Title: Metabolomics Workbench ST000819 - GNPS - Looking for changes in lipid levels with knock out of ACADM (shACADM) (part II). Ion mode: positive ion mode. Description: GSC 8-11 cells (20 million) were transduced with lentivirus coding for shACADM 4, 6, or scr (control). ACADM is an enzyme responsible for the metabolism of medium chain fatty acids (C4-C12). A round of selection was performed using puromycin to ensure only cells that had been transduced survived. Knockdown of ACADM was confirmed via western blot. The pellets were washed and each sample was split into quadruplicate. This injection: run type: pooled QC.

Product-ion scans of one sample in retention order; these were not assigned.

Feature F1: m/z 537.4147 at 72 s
389.3417 14
466.3748 10
501.3845 13
501.4040 10
502.3900 52
519.4041 60
520.2205 15
520.2381 22
520.4031 25
537.4158 100

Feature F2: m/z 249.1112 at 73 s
79.0576 6
86.1006 5
99.0449 5
105.0726 26
132.1369 10
133.0647 100
193.1233 8
231.0996 10
234.1323 7
249.1114 54

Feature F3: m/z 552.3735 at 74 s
104.1081 4
184.0717 14
476.3130 7
494.3222 100
499.3768 3
517.3813 6
535.3972 5
552.3811 11

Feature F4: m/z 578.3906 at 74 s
104.1074 2
184.0728 15
502.3293 8
520.3383 100
578.3912 15

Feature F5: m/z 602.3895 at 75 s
104.1079 3
184.0728 12
526.3283 5
544.3390 100
602.3907 14

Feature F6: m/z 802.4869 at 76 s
483.2444 25
484.2463 7
520.3411 19
521.3411 6
542.3200 100
543.3284 38
544.3277 12
566.3265 5
740.2568 9
802.4831 58

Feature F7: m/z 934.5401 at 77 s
184.0719 2
483.2475 3
502.3315 2
520.3393 100
542.3216 32
934.5481 16

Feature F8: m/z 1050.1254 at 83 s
483.2497 23
518.3137 37
519.3253 13
520.3361 62
542.3199 100
543.3289 37
558.3042 14
1037.6512 31
1038.6498 33
1038.6820 14

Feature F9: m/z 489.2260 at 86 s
59.0630 22
105.0716 6
119.0860 5
209.1128 4
369.1631 4
416.2201 12
436.3641 6
454.3562 4
472.3925 5
489.2262 100

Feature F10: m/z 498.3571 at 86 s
86.0981 3
104.1070 4
124.9998 4
184.0723 100
185.0753 48
186.0769 37
315.2803 2
480.3320 18
481.3685 4

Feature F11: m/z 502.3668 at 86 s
189.1632 5
313.2731 32
319.2789 12
330.2780 8
359.2040 12
361.2724 77
443.2731 100
484.2803 50
485.2862 12
485.3470 38

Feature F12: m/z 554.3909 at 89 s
104.1078 3
184.0733 20
478.3297 9
496.3387 100
554.3921 14

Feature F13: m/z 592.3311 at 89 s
104.1067 4
184.0712 3
279.2285 4
496.3421 9
533.2687 35
534.2928 2
557.4509 8
575.2510 2
575.3931 4
592.3395 100

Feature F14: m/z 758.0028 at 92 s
104.1089 10
443.2615 9
459.2519 21
496.3478 9
502.3498 32
518.3215 100
519.3171 8
595.1961 34
698.2971 32
757.9918 78

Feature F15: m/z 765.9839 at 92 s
459.2468 22
518.3200 100
765.9880 31

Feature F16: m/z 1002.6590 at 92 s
459.2478 1
496.3371 13
510.3623 1
518.3229 7
534.2943 5
991.6675 44
992.6570 1
992.6913 1
1002.6544 100

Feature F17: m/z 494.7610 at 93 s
104.1056 21
123.1198 22
166.0526 26
184.0679 100
459.3401 14

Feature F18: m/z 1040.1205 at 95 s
459.2544 4
496.3464 3
518.3192 33
519.3306 10
544.3410 8
926.5216 4
1013.6601 14
1014.6636 4
1015.6387 3
1040.1290 100

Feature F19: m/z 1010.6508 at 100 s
485.2607 2
496.3413 5
518.3203 29
519.3215 3
520.3284 2
522.3541 2
544.3380 33
545.3398 3
991.6646 2
1010.6563 100

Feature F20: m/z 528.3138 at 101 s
104.1075 21
184.0716 5
339.2907 15
387.2867 21
425.2615 6
469.2878 100
478.3264 12
498.7797 9
504.3466 12
510.3017 12

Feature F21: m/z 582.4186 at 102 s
104.1074 2
184.0728 7
185.0772 4
506.3525 5
523.3560 16
524.3612 100
529.4219 3
547.4386 3
552.3138 4
565.4492 4

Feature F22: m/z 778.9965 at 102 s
104.1059 6
459.2434 16
485.2563 19
485.2743 5
518.3201 100
518.3559 7
522.3533 8
544.3370 67
545.3433 14
616.1928 9

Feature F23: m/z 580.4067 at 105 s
104.1078 3
184.0733 11
504.3447 8
522.3536 100
580.4069 15

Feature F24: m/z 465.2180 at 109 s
197.0730 11
220.1235 24
235.1478 100
237.1636 24
281.1092 12
331.1468 55
412.3315 10
430.3373 11
448.3490 24
465.2174 43

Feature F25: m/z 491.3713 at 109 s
117.0092 4
147.0204 3
165.0307 6
183.0410 14
211.1304 3
229.0021 38
379.1087 8
435.1688 100
491.3691 62

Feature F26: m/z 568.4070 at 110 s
104.1074 2
184.0727 14
492.3435 6
510.3549 100
568.4066 17

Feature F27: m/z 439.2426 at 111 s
135.0797 3
319.1948 100
320.1997 2
379.2151 19
439.2460 25

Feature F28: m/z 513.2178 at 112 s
104.1083 3
184.0731 8
185.0764 5
186.0779 6
442.3751 3
457.1518 100
460.3899 4
495.3535 8
496.4102 7
513.2134 42

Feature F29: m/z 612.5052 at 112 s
405.3696 3
511.3596 3
541.4598 4
559.4725 16
577.4820 100
595.2583 2
595.4859 16
612.5009 17

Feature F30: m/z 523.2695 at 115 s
86.0974 4
104.1077 21
105.1107 5
124.9992 5
184.0728 100
185.0757 28
340.2924 4
505.3461 61
505.4205 3
523.2637 8

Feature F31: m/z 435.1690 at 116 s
117.0092 6
129.0100 3
147.0200 6
165.0301 11
183.0433 15
229.0022 33
337.1732 2
379.1002 7
417.1698 3
435.1682 100

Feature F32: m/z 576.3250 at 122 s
88.1138 22
119.0860 21
133.0649 4
235.1476 2
263.1272 9
307.1175 3
397.1987 10
411.1811 4
531.2738 52
576.3266 100

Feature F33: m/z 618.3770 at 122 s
88.0766 1
88.1137 40
119.0861 2
397.2031 1
531.2745 6
616.4001 1
618.3751 100

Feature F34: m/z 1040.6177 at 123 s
492.3465 2
508.3752 8
509.3789 10
510.3564 100
1040.6227 33

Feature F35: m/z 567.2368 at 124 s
59.0639 14
403.2919 2
447.2759 9
507.3084 4
507.3530 2
508.3765 2
509.3764 5
526.2474 2
532.4429 4
567.2370 100

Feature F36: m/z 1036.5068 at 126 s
119.0859 4
307.1172 2
397.2003 6
411.1791 3
531.2731 100
547.2693 4
548.2988 53
1036.5067 33

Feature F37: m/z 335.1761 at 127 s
98.9809 8
149.0266 9
243.1718 15
256.9660 23
271.1970 25
279.1104 11
283.1528 5
317.0352 8
318.2660 5
335.1777 100

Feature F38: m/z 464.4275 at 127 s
88.1128 67
171.1366 76
292.2998 100
310.3099 57
390.2763 20
401.3393 13
429.3438 9
446.3009 54
447.3412 21
464.4293 90

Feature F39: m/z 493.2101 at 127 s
215.1449 7
223.0521 12
271.2075 11
279.1143 15
321.0278 19
335.1758 23
377.0907 32
433.1534 100
476.2979 6
493.2065 4

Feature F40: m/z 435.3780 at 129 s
59.0626 24
229.0014 2
337.1862 2
347.2946 3
377.1962 4
381.3095 2
399.3339 2
417.3383 3
417.3583 3
435.3777 100

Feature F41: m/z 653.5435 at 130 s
59.0638 11
123.0916 18
295.1935 14
296.1979 10
551.4301 6
552.4366 34
593.3730 4
593.4536 6
612.4741 3
653.5436 100

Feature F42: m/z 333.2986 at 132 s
89.0618 19
151.0962 100
184.0658 18
273.1059 50
280.2437 17
284.2325 45
316.1549 18
316.1762 24
316.2623 24
324.2326 54

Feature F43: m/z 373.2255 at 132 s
246.2309 9
263.2389 5
264.2397 17
295.1934 100
315.1688 5
338.2750 13
338.3084 5
355.2096 24
356.2928 9
373.2221 13

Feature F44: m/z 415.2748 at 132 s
295.1937 100
313.2035 4
355.2149 28
415.2792 23

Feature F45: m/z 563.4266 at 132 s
162.9563 3
283.1887 7
293.2082 1
339.2529 6
342.3036 2
503.2527 3
504.2549 19
545.4148 2
546.4241 1
563.4261 100

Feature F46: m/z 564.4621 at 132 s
284.1915 4
397.3095 15
415.3185 16
433.3288 28
493.4013 12
505.2542 25
506.3653 5
511.4150 15
529.4234 54
547.4344 100

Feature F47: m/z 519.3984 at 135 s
239.1624 5
295.1958 2
377.2687 3
395.2834 2
459.1987 4
460.2614 15
501.3917 6
502.2221 2
502.3923 2
519.4011 100

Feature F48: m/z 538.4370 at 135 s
279.2301 8
282.1656 10
389.3300 9
405.3741 13
467.3901 12
485.3940 18
503.4063 81
521.4207 100
530.3848 13
538.4362 30

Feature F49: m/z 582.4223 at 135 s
104.1078 2
184.0731 11
506.3594 8
524.3690 100
582.4234 14

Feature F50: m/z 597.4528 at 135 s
184.0763 4
506.3575 3
524.3718 38
537.3134 2
544.4700 2
561.4875 11
562.4751 4
579.4944 22
580.5004 3
597.4462 100

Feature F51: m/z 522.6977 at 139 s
88.1157 21
104.1069 37
184.0718 100
184.0846 25
341.3082 17
468.3944 59
501.3025 7
504.3431 34
504.4179 30
506.3588 20

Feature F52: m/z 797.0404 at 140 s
104.1081 3
184.0736 4
487.2789 13
506.3625 5
524.3713 66
546.3531 100
797.0397 31

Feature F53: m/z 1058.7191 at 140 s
487.2812 1
506.3596 1
524.3715 12
546.3537 7
797.0345 1
1047.7327 47
1058.7185 100

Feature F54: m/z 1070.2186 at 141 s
487.2800 13
488.2833 2
546.3513 64
547.3556 15
805.0334 4
805.5262 2
1070.2159 100

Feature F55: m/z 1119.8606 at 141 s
506.3550 3
524.3705 100
525.3730 71
546.3546 6
547.3569 6
1119.8461 25

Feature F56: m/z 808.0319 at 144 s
487.2794 17
546.3523 100
808.0338 33

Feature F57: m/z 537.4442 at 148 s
59.0638 8
223.1684 3
277.2174 12
295.2245 7
406.2906 4
477.2559 3
501.3893 4
502.3971 11
520.4020 20
537.4442 100

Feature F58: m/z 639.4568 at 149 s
337.0216 4
338.0252 4
394.0921 4
471.1218 4
526.1823 11
527.1833 23
582.2462 23
583.2484 100
622.3140 16
639.4539 60

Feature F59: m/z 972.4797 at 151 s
525.1797 2
581.2417 16
637.3031 100
638.3099 5
654.3310 42
972.4787 31

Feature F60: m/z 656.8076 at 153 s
525.1794 6
527.1852 7
581.2396 34
582.2430 7
583.2485 31
637.3040 100
639.3117 92
640.3126 15
654.3291 18
656.8068 38

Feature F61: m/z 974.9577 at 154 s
581.2420 11
637.3044 100
638.3082 12
639.3085 8
640.3126 4
654.3289 22
655.3329 3
659.2864 63
966.4432 6
974.9600 76

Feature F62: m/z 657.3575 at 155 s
527.1838 3
528.1872 5
581.2411 4
582.2436 4
583.2479 10
584.2503 28
637.3051 12
638.3073 12
639.3105 3
640.3129 100

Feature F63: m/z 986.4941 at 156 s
581.2435 12
637.3035 100
654.3318 24
659.2849 12
660.2870 8
675.2587 10
676.2642 8
677.2558 7
682.3605 100
986.4904 40

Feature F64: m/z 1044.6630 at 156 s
195.1219 20
391.3416 54
408.3684 100
637.3024 23
654.3317 11
974.9225 9
975.4357 3
984.5334 3
1014.4395 3
1044.6697 16

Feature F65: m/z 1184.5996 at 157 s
119.0859 3
397.2010 5
411.1788 3
531.2726 100
548.2996 11
637.3026 10
654.3306 4
1184.5961 48

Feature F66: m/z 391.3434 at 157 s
71.0870 4
89.0593 3
113.1322 2
133.0858 6
149.0224 100
167.0351 15
177.1099 2
195.1237 13
279.1607 12
391.3486 38

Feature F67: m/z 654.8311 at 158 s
337.0236 5
393.0865 5
469.1176 3
525.1798 15
526.1832 5
581.2421 51
582.2465 21
637.3041 100
638.3093 68
654.8323 4

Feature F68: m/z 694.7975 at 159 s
59.0636 26
525.1806 6
579.5334 100
581.2404 23
634.4404 7
637.3045 62
656.2775 28
677.5140 3
686.2889 34
694.8024 67

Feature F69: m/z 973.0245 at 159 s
581.2429 13
582.2466 5
637.3047 100
638.3099 54
654.3321 35
655.3347 18

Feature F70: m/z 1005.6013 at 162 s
369.2959 100
735.2812 3
945.5121 11
1005.5933 36

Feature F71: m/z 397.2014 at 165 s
107.0841 6
119.0857 47
133.0626 10
135.0786 8
256.9550 6
263.1273 23
337.2831 9
337.3224 5
379.3054 3
397.1989 100

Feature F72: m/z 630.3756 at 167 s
100.1133 12
119.0864 7
133.0643 2
235.1476 1
263.1263 3
307.1180 2
397.2000 6
411.1806 3
531.2725 41
630.3799 100

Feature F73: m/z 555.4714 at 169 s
59.0638 15
223.0639 2
282.0550 2
355.0724 1
356.0749 3
371.1000 2
372.0998 5
421.1901 1
538.4382 2
555.4720 100

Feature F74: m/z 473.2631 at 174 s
59.0631 17
88.0767 5
88.1143 22
413.2570 2
430.3028 2
438.4006 1
473.2653 100

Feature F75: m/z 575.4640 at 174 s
279.1104 5
335.1761 13
377.0859 14
403.3615 3
433.1520 80
433.3329 7
521.4283 4
539.4493 6
557.4544 31
575.4633 100

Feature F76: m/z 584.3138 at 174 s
159.0791 16
253.1230 5
416.3623 4
483.1974 14
531.4385 5
539.2507 48
549.4506 8
549.4868 5
567.4651 8
584.3116 100

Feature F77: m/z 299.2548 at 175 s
57.0714 17
96.9523 13
130.9380 88
153.0128 13
186.9996 100
243.0666 54
264.2369 16
281.0531 17
281.2493 26
299.2551 31

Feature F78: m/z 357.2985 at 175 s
88.1151 16
247.2401 34
265.2536 43
339.2924 69
340.1812 13
340.2515 19
340.3231 24
340.3480 39
340.3661 13
357.2967 100

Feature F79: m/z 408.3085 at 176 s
81.0202 7
149.0229 13
220.1687 6
221.1749 47
250.1775 72
266.1735 29
362.3028 18
391.2889 8
406.2910 17
408.3088 100

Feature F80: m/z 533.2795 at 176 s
119.0854 27
120.0889 18
133.0651 6
134.0677 3
263.1270 4
319.1156 5
398.2050 5
399.2018 6
413.1835 6
533.2795 100

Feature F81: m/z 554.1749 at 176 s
207.0329 7
223.0633 23
266.9992 15
281.0519 19
297.0824 6
355.0704 64
371.1010 100
519.1356 5
537.1507 11
554.1704 25

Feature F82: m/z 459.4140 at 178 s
59.0591 2
74.0995 35
88.1154 2
132.1332 3
399.2508 2
441.3083 7
441.3394 3
441.3676 2
442.3154 3
459.4127 100

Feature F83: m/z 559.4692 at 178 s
305.2496 2
358.0641 4
375.0853 2
376.0981 2
500.3216 2
523.4548 7
541.4371 3
541.4764 4
542.3472 2
559.4694 100

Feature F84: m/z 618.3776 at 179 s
88.0766 2
88.1133 29
119.0848 2
263.1265 1
337.2330 2
338.2393 2
435.1706 3
531.2733 9
573.3204 2
618.3723 100

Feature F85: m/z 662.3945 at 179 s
88.1137 89
118.1247 52
132.1181 19
132.1389 100
184.0718 70
602.3242 21
602.3911 40
617.1811 21
627.3744 38
644.4240 49

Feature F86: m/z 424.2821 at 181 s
237.1470 32
239.1499 22
265.1452 7
266.1513 11
323.2244 9
389.3137 7
389.3423 6
407.3402 19
422.2656 13
424.2810 100

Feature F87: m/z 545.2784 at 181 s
144.9516 4
165.0280 4
183.0401 12
229.0002 31
273.1853 8
295.2199 4
321.2306 9
379.1035 14
435.1681 100
545.2760 51

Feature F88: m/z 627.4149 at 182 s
167.0806 2
219.1732 100
433.3625 3
434.3712 9
567.3629 5
589.3780 3
610.3831 5
610.4041 6
627.4085 95

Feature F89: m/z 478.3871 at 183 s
59.0604 2
88.1135 52
371.0981 2
375.3258 3
415.3640 2
443.3546 4
461.3031 2
461.3152 2
461.3661 4
478.3887 100

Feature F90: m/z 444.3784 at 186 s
59.0629 10
309.2110 9
310.2138 31
323.2259 26
324.2283 100
342.2491 7
381.3769 6
384.2531 30
427.3122 7
444.3785 36

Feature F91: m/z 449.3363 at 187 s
59.0641 15
104.9923 8
307.2483 4
315.2243 6
367.2809 100
389.2584 33
413.3728 4
414.3292 3
417.3221 3
431.3473 4

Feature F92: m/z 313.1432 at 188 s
59.0635 5
91.0555 86
121.0252 7
149.0238 100
205.0863 29
212.1293 11
239.0714 7
278.2318 6
296.2293 20
313.1409 78

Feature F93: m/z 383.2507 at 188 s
323.2251 100
341.2333 4
383.2523 45

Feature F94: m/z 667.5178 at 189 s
309.2093 18
323.2257 20
327.2222 1
341.2372 1
365.2313 1
383.2459 5
607.4078 1
607.4942 25
665.3722 1
667.5156 100

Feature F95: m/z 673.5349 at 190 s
329.2423 100
367.2826 16
389.2596 5
613.4073 3
613.5025 5
673.5317 80

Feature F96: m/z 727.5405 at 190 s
309.2097 10
323.2252 8
383.2479 6
443.2678 23
607.4966 11
667.5179 100
727.5396 15

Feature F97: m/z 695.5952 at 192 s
59.0618 2
351.3075 100
580.5364 12
635.4368 5
635.4636 12
695.5999 33

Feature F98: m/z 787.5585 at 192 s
309.2104 10
443.2674 46
443.3083 5
443.3467 4
653.4949 7
667.5169 16
727.4590 4
727.5257 11
727.5562 9
787.5529 100

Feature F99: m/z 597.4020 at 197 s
165.0905 16
219.1739 100
281.2473 8
301.2148 5
319.2238 11
429.3737 10
544.4823 9
562.4898 42
580.3760 7
580.4993 20

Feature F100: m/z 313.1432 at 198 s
59.0630 6
91.0557 59
149.0239 100
205.0840 28
239.0708 11
278.2217 7
281.2505 8
296.1761 8
296.2250 15
313.1385 47

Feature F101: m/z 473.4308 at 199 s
59.0643 48
88.0754 11
88.1137 87
353.2030 5
413.2632 83
414.2620 9
420.3928 22
438.3265 6
455.3645 6
473.4271 100

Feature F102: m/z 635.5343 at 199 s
59.0634 11
280.2414 1
337.1955 1
355.2144 5
562.3888 2
562.4156 1
575.3819 1
577.4870 1
618.3217 2
635.5341 100

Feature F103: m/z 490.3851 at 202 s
83.0858 2
100.1129 33
111.0452 3
143.0692 3
313.2733 26
391.2840 2
432.3550 7
455.3358 86
473.3440 8
490.3878 100

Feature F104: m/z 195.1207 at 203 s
88.1159 10
89.0648 10
98.9744 13
112.9623 5
133.0872 19
136.0464 17
138.0638 8
153.1057 10
159.0022 7
195.1216 100

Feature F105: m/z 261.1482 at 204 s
88.1156 18
98.9764 100
99.9802 22
140.0039 40
141.0046 33
158.9961 39
159.0298 21
159.9993 37
201.0155 19
201.0630 17

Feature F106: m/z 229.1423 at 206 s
59.0629 33
67.0543 36
123.0829 100
127.0892 45
127.9488 23
151.0794 66
169.0831 39
193.1192 37
211.1365 39
212.1692 29

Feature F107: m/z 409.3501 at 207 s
113.1307 3
149.0228 56
150.0255 25
167.0341 8
168.0360 5
280.1565 5
325.1862 3
349.2390 4
392.2856 49
409.3510 100

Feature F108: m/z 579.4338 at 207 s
109.1047 2
184.0715 2
263.2420 3
279.2370 5
419.3537 2
519.3467 2
543.4747 9
561.4851 33
562.3743 2
579.4349 100

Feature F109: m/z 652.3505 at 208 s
88.1129 21
261.1071 3
294.2094 1
592.3796 2
592.4259 7
599.4805 4
616.4192 3
635.2857 2
635.4174 5
652.3525 100

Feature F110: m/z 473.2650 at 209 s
59.0641 17
88.1139 2
96.0889 1
413.2657 27
414.2657 4
420.3926 4
438.3839 4
455.3853 3
456.3918 1
473.2647 100

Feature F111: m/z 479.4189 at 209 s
59.0638 2
88.0746 3
88.1135 100
89.1173 23
413.2781 5

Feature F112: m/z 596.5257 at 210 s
279.2304 3
405.3725 3
419.3592 3
431.3790 3
515.4818 4
525.4606 7
543.4739 34
561.4823 100
579.4964 51
596.5182 26

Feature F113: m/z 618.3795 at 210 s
88.1142 25
133.0572 1
391.2897 1
441.3146 4
454.2099 2
531.2798 6
558.3067 4
600.5090 1
601.5072 2
618.3790 100

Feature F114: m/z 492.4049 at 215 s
101.1100 6
102.1278 100
251.0462 12
307.1075 26
363.1717 51
419.2349 28
457.3760 5
474.4230 5
475.2959 77
492.4068 98

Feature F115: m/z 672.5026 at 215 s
227.1281 7
381.2315 11
399.2371 22
467.3692 15
483.3725 11
599.2253 8
637.4691 21
655.2900 44
655.4749 7
672.4992 100

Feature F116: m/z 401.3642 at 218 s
67.0570 4
88.1129 3
97.0649 3
109.1018 37
127.1117 7
149.0964 3
177.1272 10
257.1929 3
365.3377 37
383.3428 100

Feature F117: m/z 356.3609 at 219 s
59.0647 100
88.1152 57
131.0758 10
227.1300 30
249.1849 21
298.3070 17
339.1731 9
339.2109 34
339.3282 91
356.3623 84

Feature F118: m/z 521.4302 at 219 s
59.0629 30
74.1001 4
209.0159 3
327.2116 3
327.2198 2
461.2687 16
486.3950 8
503.4034 4
504.3190 2
521.4286 100
